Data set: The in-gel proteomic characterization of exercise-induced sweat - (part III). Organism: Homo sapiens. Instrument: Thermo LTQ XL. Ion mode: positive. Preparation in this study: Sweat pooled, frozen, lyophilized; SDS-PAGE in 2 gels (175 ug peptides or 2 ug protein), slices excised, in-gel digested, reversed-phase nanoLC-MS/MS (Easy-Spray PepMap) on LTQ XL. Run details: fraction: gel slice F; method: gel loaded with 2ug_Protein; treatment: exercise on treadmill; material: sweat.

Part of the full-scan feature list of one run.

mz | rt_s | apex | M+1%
863.194 | 2559 | 7.0e4 | -
895.404 | 2559 | 6.5e4 | -
895.003 | 2559 | 6.1e4 | -
895.605 | 2559 | 5.1e4 | -
1119.255 | 2559 | 4.7e4 | -
1365.818 | 2559 | 4.1e4 | -
863.394 | 2559 | 3.9e4 | -
797.572 | 2559 | 3.6e4 | -
895.805 | 2559 | 3.5e4 | -
1337.004 | 2559 | 2.2e4 | -
1555.720 | 2559 | 2.0e4 | -
1585.125 | 2559 | 1.4e4 | -
1275.867 | 2567 | 6.3e4 | -
854.659 | 2567 | 6.1e4 | 143
1118.502 | 2567 | 5.7e4 | 130
765.361 | 2567 | 5.6e4 | -
1077.739 | 2567 | 5.1e4 | 106
996.712 | 2567 | 4.9e4 | -
956.449 | 2567 | 4.8e4 | 102
1207.237 | 2567 | 4.4e4 | -
862.392 | 2567 | 4.1e4 | -
765.562 | 2567 | 3.8e4 | -
1276.365 | 2567 | 3.8e4 | -
1207.906 | 2567 | 3.6e4 | -
528.191 | 2567 | 3.2e4 | -
850.654 | 2567 | 3.1e4 | -
1275.618 | 2567 | 3.1e4 | 93
1363.418 | 2567 | 3.0e4 | -
733.351 | 2567 | 2.7e4 | 66
1551.745 | 2567 | 2.5e4 | -
850.404 | 2567 | 2.3e4 | 148
765.761 | 2567 | 2.2e4 | -
1336.609 | 2567 | 1.6e4 | -
798.374 | 2575 | 4.8e4 | -
798.573 | 2575 | 3.4e4 | -
956.199 | 2575 | 2.9e4 | 184
1365.413 | 2575 | 2.8e4 | -
907.866 | 2583 | 5.8e4 | -
947.969 | 2583 | 4.3e4 | -
948.469 | 2583 | 2.1e4 | -
